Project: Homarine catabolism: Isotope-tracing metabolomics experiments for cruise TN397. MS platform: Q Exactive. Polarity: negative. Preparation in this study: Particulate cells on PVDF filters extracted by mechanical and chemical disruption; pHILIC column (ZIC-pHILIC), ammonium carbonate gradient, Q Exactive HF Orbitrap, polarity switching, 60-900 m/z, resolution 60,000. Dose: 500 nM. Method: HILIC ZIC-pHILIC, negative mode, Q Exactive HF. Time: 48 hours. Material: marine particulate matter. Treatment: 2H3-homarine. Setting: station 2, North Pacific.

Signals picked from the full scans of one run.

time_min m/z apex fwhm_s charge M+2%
2.56 114.9352 6.8e4 12 - -
2.56 169.0514 5.7e4 16 - -
2.56 61.0103 5.2e4 13 - -
2.56 123.0303 4.5e4 10 - -
2.57 154.9979 9.9e4 9 - -
2.57 111.0078 6.3e4 6 - -
2.57 193.0728 4.8e4 6 - -
2.59 248.7666 5.3e4 15 - -
2.59 133.0862 5.0e4 14 - -
2.60 170.9963 7.2e4 36 - -
2.62 61.0174 3.6e5 11 - -
2.62 119.0479 4.6e4 6 - -
2.65 209.0455 6.1e4 15 - -
2.65 151.0392 5.8e4 10 - -
2.68 61.0039 9.6e4 20 - -
2.68 211.0736 5.9e4 33 - -
2.68 176.0825 5.2e4 21 - -
2.71 114.9353 2.1e5 7 - -
2.71 187.0733 7.4e4 25 - -
2.74 213.0892 8.7e4 29 - -
2.74 116.9335 7.5e4 16 - -
2.74 169.0514 5.9e4 11 - -
2.76 206.0464 5.4e4 13 - -
2.76 337.9066 5.3e4 14 - -
2.76 221.1546 5.2e4 29 - -
2.76 178.0728 5.1e4 11 - -
2.77 201.1243 6.4e4 20 - -
2.80 117.0546 5.3e4 9 - -
2.82 189.0890 5.4e4 16 - -
2.83 117.0196 8.6e4 12 - -
2.83 149.0825 8.3e4 21 - -
2.83 83.0433 5.9e4 15 - -
2.83 265.1295 5.6e4 8 - -
2.83 158.0546 5.2e4 9 - -
2.85 61.0030 1.2e5 12 - -
2.86 112.0506 2.1e5 4 - -
2.86 127.0503 1.8e5 5 - -
2.86 94.0036 1.4e5 6 - -
2.86 139.0505 1.1e5 7 - -
2.86 93.0196 9.9e4 15 - -
2.86 150.0301 9.2e4 12 - -
2.86 176.0572 8.1e4 5 - -
2.86 126.0300 7.7e4 15 - -
2.86 96.0193 7.1e4 25 - -
2.86 193.0728 7.1e4 21 - -
2.86 125.0711 6.9e4 5 - -
2.86 100.0029 6.7e4 30 - -
2.86 112.0142 6.5e4 12 - -
2.86 116.0343 6.4e4 47 - -
2.86 151.0506 6.2e4 14 - -
2.86 176.0936 5.7e4 13 - -
2.86 243.0999 5.2e4 16 - -
2.86 191.0569 4.8e4 27 - -
2.88 68.0243 8.1e4 22 - -
2.88 123.0300 5.4e4 22 - -
2.88 115.0138 4.5e4 8 - -
2.89 218.1046 5.2e4 5 - -
2.91 117.0911 4.5e4 13 - -
2.92 241.0838 7.3e4 48 - -
2.92 311.1689 4.7e4 6 - -
2.94 126.9520 1.6e5 8 - -
2.95 117.0196 6.7e4 6 - -
2.97 179.0570 6.8e4 49 - -
2.97 100.0030 5.3e4 15 - -
2.97 178.0616 5.1e4 16 - -
2.98 293.1764 6.3e4 87 - -
3.00 176.0825 5.9e4 15 - -
3.01 151.0063 6.2e4 28 - -
3.03 231.1352 5.1e4 11 - -
3.03 139.0616 4.6e4 11 - -
3.05 164.0572 5.0e4 11 - -
3.05 110.0714 4.9e4 10 - -
3.05 205.0730 4.4e4 7 - -
3.06 117.0196 8.8e4 12 - -
3.06 199.0735 7.2e4 46 - -
3.08 119.0354 8.6e4 12 - -
3.08 228.0891 7.5e4 4 - -
3.08 135.9867 5.6e4 17 - -
3.08 230.1049 4.7e4 9 - -
3.09 98.9657 4.8e5 7 - -
3.09 237.0896 6.3e4 14 - -
3.09 178.0728 6.1e4 8 - -
3.09 187.0734 5.8e4 6 - -
3.09 201.0891 5.5e4 18 - -
3.11 213.0892 1.1e5 28 - -
3.11 210.0784 9.6e4 16 - -
3.11 94.0036 7.0e4 10 - -
3.11 154.0614 6.4e4 11 - -
3.11 119.0479 6.1e4 8 - -
3.11 134.0545 5.0e4 8 - -
3.11 148.0702 4.4e4 11 - -
3.12 143.0352 6.7e4 32 - -
3.14 125.0347 6.0e5 22 1 -
3.15 248.7667 6.2e4 5 - -
3.15 229.0844 5.6e4 9 - -
3.15 66.0166 5.0e4 11 - -
3.15 227.1175 4.6e4 16 - -
3.15 148.0873 4.4e4 7 - -
3.17 223.0740 4.9e4 16 - -
3.18 76.9869 5.0e5 7 - -
